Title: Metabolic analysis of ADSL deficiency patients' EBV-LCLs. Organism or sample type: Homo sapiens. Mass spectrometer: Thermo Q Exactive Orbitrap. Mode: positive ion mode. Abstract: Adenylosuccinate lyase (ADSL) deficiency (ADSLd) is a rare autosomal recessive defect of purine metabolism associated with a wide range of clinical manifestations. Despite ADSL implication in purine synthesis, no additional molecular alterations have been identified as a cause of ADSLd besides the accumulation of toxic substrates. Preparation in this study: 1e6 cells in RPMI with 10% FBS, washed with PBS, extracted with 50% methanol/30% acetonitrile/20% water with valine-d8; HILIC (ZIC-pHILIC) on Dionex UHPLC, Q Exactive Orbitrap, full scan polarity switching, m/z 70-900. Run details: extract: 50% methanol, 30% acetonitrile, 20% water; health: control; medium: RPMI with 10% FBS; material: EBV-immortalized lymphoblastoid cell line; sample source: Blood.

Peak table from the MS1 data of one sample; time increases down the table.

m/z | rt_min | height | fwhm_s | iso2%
206.102 | 10.59 | 1.3e5 | 5 | -
204.123 | 10.59 | 1.2e5 | 8 | -
228.269 | 10.59 | 1.1e5 | 14 | -
295.166 | 10.59 | 1.1e5 | 14 | -
100.076 | 10.61 | 8.4e5 | 16 | -
258.110 | 10.61 | 4.0e5 | 21 | -
329.174 | 10.61 | 4.0e5 | 8 | -
306.181 | 10.61 | 1.5e5 | 4 | -
468.389 | 10.61 | 1.4e5 | 29 | -
101.060 | 10.63 | 9.4e5 | 10 | -
122.081 | 10.63 | 6.8e5 | 42 | -
541.162 | 10.63 | 6.2e5 | 8 | -
637.158 | 10.63 | 4.9e5 | 8 | -
270.148 | 10.63 | 4.6e5 | 11 | -
423.183 | 10.63 | 4.1e5 | 11 | -
235.634 | 10.63 | 3.6e5 | 6 | -
88.039 | 10.63 | 3.0e5 | 6 | -
176.092 | 10.63 | 3.0e5 | 5 | -
162.022 | 10.63 | 3.0e5 | 8 | -
89.071 | 10.63 | 2.2e5 | 8 | -
142.086 | 10.63 | 2.1e5 | 15 | -
114.055 | 10.63 | 2.1e5 | 15 | -
180.159 | 10.63 | 1.6e5 | 6 | -
354.285 | 10.63 | 1.2e5 | 11 | -
161.092 | 10.63 | 9.8e4 | 16 | -
120.102 | 10.63 | 8.7e4 | 23 | -
346.047 | 10.65 | 6.4e5 | 11 | -
130.044 | 10.65 | 6.0e5 | 6 | -
233.059 | 10.65 | 5.2e5 | 11 | -
615.174 | 10.65 | 3.5e5 | 10 | -
173.092 | 10.65 | 2.5e5 | 29 | -
77.022 | 10.65 | 2.4e5 | 9 | -
130.033 | 10.65 | 2.3e5 | 11 | -
245.059 | 10.65 | 2.0e5 | 11 | -
201.160 | 10.65 | 1.0e5 | 14 | -
189.087 | 10.67 | 8.7e5 | 13 | -
148.010 | 10.67 | 5.3e5 | 9 | -
212.113 | 10.67 | 2.7e5 | 20 | -
659.138 | 10.67 | 2.5e5 | 11 | -
130.090 | 10.67 | 2.1e5 | 14 | -
212.180 | 10.67 | 2.0e5 | 28 | -
391.284 | 10.67 | 2.0e5 | 33 | -
268.061 | 10.67 | 1.3e5 | 14 | -
124.084 | 10.67 | 1.0e5 | 14 | -
100.022 | 10.67 | 7.8e4 | 6 | -
148.039 | 10.69 | 9.0e5 | 9 | -
148.109 | 10.69 | 9.0e5 | 11 | -
148.049 | 10.69 | 8.9e5 | 9 | -
130.045 | 10.69 | 6.0e5 | 10 | -
130.054 | 10.69 | 5.8e5 | 10 | -
130.065 | 10.69 | 4.3e5 | 9 | -
212.126 | 10.69 | 3.8e5 | 9 | -
245.150 | 10.69 | 2.5e5 | 37 | -
295.113 | 10.69 | 2.5e5 | 5 | -
212.067 | 10.69 | 2.4e5 | 6 | -
227.034 | 10.69 | 2.3e5 | 18 | -
306.075 | 10.69 | 2.3e5 | 11 | -
149.117 | 10.69 | 2.0e5 | 13 | -
226.038 | 10.69 | 1.9e5 | 9 | -
131.034 | 10.71 | 9.3e5 | 11 | -
333.063 | 10.71 | 9.3e5 | 14 | -
99.055 | 10.71 | 3.6e5 | 55 | -
117.066 | 10.71 | 3.0e5 | 19 | -
162.984 | 10.71 | 1.3e5 | 33 | -
124.089 | 10.71 | 1.2e5 | 9 | -
252.108 | 10.73 | 6.9e5 | 13 | -
172.061 | 10.73 | 5.8e5 | 10 | -
190.071 | 10.73 | 5.6e5 | 11 | -
542.068 | 10.73 | 4.5e5 | 13 | -
251.000 | 10.73 | 4.1e5 | 50 | -
339.077 | 10.73 | 4.0e5 | 11 | -
212.082 | 10.73 | 3.9e5 | 16 | -
196.080 | 10.73 | 3.5e5 | 39 | -
428.037 | 10.73 | 3.1e5 | 11 | -
247.094 | 10.73 | 2.7e5 | 13 | -
122.097 | 10.73 | 2.4e5 | 23 | -
187.108 | 10.73 | 2.3e5 | 8 | -
85.028 | 10.73 | 2.1e5 | 10 | -
73.790 | 10.73 | 1.1e5 | 11 | -
73.789 | 10.73 | 1.1e5 | 13 | -
147.624 | 10.73 | 1.0e5 | 9 | -
170.043 | 10.75 | 5.3e5 | 11 | -
133.061 | 10.75 | 5.1e5 | 13 | -
191.111 | 10.75 | 4.2e5 | 35 | -
200.165 | 10.75 | 3.8e5 | 10 | -
131.047 | 10.75 | 3.6e5 | 10 | -
212.053 | 10.75 | 2.0e5 | 13 | -
126.137 | 10.75 | 2.0e5 | 32 | -
476.058 | 10.75 | 1.2e5 | 8 | -
194.080 | 10.75 | 1.2e5 | 11 | -
212.087 | 10.78 | 9.0e5 | 30 | -
130.046 | 10.78 | 6.3e5 | 5 | -
686.098 | 10.78 | 4.8e5 | 13 | -
329.149 | 10.78 | 2.5e5 | 6 | -
386.192 | 10.78 | 2.4e5 | 10 | -
148.029 | 10.78 | 2.4e5 | 8 | -
147.913 | 10.78 | 1.2e5 | 11 | -
213.094 | 10.80 | 5.8e5 | 35 | -
112.051 | 10.80 | 5.2e5 | 9 | -
215.094 | 10.80 | 4.8e5 | 9 | -
175.071 | 10.80 | 3.1e5 | 10 | -
317.095 | 10.80 | 2.5e5 | 8 | -
239.149 | 10.80 | 2.5e5 | 15 | -
344.066 | 10.80 | 2.4e5 | 9 | -
110.060 | 10.80 | 2.0e5 | 4 | -
246.133 | 10.80 | 1.7e5 | 9 | -
288.225 | 10.80 | 1.6e5 | 18 | -
173.081 | 10.80 | 8.7e4 | 15 | -
361.059 | 10.82 | 5.9e5 | 13 | -
195.088 | 10.82 | 5.5e5 | 34 | -
148.013 | 10.82 | 2.9e5 | 10 | -
217.118 | 10.82 | 1.5e5 | 6 | -
206.140 | 10.82 | 1.5e5 | 11 | -
194.048 | 10.82 | 1.3e5 | 6 | -
227.114 | 10.84 | 7.9e5 | 10 | -
238.045 | 10.84 | 7.7e5 | 11 | -
244.166 | 10.84 | 4.2e5 | 14 | -
427.151 | 10.84 | 3.6e5 | 10 | -
394.353 | 10.84 | 2.6e5 | 19 | -
127.087 | 10.84 | 2.5e5 | 15 | -
145.134 | 10.84 | 2.1e5 | 19 | -
260.027 | 10.84 | 2.1e5 | 10 | -
383.041 | 10.84 | 2.0e5 | 9 | -
170.081 | 10.84 | 1.6e5 | 24 | -
167.082 | 10.84 | 1.3e5 | 16 | -
168.069 | 10.84 | 1.2e5 | 11 | -
107.070 | 10.84 | 1.1e5 | 14 | -
203.114 | 10.84 | 1.1e5 | 11 | -
196.097 | 10.84 | 7.9e4 | 11 | -
272.172 | 10.86 | 4.8e5 | 14 | -
400.244 | 10.86 | 3.2e5 | 19 | -
449.133 | 10.86 | 2.6e5 | 8 | -
313.176 | 10.86 | 2.2e5 | 13 | -
198.053 | 10.86 | 1.9e5 | 10 | -
560.161 | 10.86 | 1.8e5 | 10 | -
332.999 | 10.86 | 1.8e5 | 25 | -
426.048 | 10.86 | 1.7e5 | 10 | -
316.162 | 10.86 | 1.5e5 | 14 | -
186.124 | 10.86 | 1.3e5 | 11 | -
256.175 | 10.86 | 1.3e5 | 11 | -
131.082 | 10.86 | 9.8e4 | 11 | -
364.342 | 10.86 | 9.0e4 | 13 | -
200.092 | 10.86 | 7.8e4 | 9 | -
252.144 | 10.88 | 6.6e5 | 53 | -
275.104 | 10.88 | 5.8e5 | 13 | -
146.165 | 10.88 | 4.3e5 | 14 | -
214.006 | 10.88 | 2.6e5 | 8 | -
198.124 | 10.88 | 2.1e5 | 11 | -
225.135 | 10.88 | 2.0e5 | 15 | -
202.180 | 10.88 | 1.9e5 | 19 | -
637.135 | 10.88 | 1.4e5 | 10 | -
198.113 | 10.88 | 1.4e5 | 13 | -
213.123 | 10.88 | 1.4e5 | 14 | -
298.097 | 10.88 | 1.4e5 | 14 | -
103.087 | 10.88 | 1.3e5 | 19 | -
354.285 | 10.88 | 1.3e5 | 9 | -
141.066 | 10.88 | 1.3e5 | 18 | -
174.113 | 10.88 | 1.2e5 | 11 | -
228.123 | 10.88 | 1.2e5 | 37 | -
156.102 | 10.88 | 1.2e5 | 11 | -
175.108 | 10.88 | 1.2e5 | 9 | -
333.169 | 10.88 | 1.2e5 | 10 | -
226.069 | 10.88 | 1.2e5 | 6 | -
273.167 | 10.88 | 1.1e5 | 13 | -
168.123 | 10.88 | 1.1e5 | 13 | -
105.954 | 10.88 | 1.1e5 | 8 | -
222.170 | 10.88 | 1.1e5 | 15 | -
461.139 | 10.88 | 1.1e5 | 8 | -
124.076 | 10.88 | 1.0e5 | 9 | -
151.032 | 10.88 | 1.0e5 | 15 | -
204.123 | 10.88 | 1.0e5 | 11 | -
349.118 | 10.88 | 1.0e5 | 14 | -
290.161 | 10.88 | 9.9e4 | 10 | -
134.081 | 10.88 | 9.9e4 | 11 | -
183.102 | 10.88 | 9.5e4 | 15 | -
268.154 | 10.88 | 9.2e4 | 11 | -
158.097 | 10.88 | 8.9e4 | 10 | -
125.084 | 10.88 | 8.9e4 | 11 | -
157.029 | 10.88 | 8.9e4 | 9 | -
158.173 | 10.88 | 8.6e4 | 10 | -
161.092 | 10.88 | 8.4e4 | 8 | -
190.127 | 10.90 | 3.4e5 | 37 | -
276.196 | 10.90 | 2.5e5 | 13 | -
405.199 | 10.90 | 2.3e5 | 10 | -
195.032 | 10.90 | 1.6e5 | 9 | -
142.086 | 10.90 | 1.6e5 | 24 | -
339.621 | 10.90 | 1.3e5 | 6 | -
249.108 | 10.90 | 1.2e5 | 6 | -
203.103 | 10.90 | 1.2e5 | 13 | -
229.119 | 10.90 | 1.2e5 | 8 | -
186.113 | 10.90 | 1.2e5 | 10 | -
210.170 | 10.90 | 9.8e4 | 29 | -
240.171 | 10.90 | 9.0e4 | 6 | -
188.055 | 10.90 | 8.3e4 | 8 | -
342.203 | 10.90 | 7.9e4 | 9 | -
128.954 | 10.92 | 5.0e5 | 8 | -
347.044 | 10.92 | 1.4e5 | 5 | -
216.123 | 10.92 | 1.4e5 | 13 | -
180.160 | 10.92 | 1.2e5 | 11 | -
236.113 | 10.92 | 1.1e5 | 11 | -
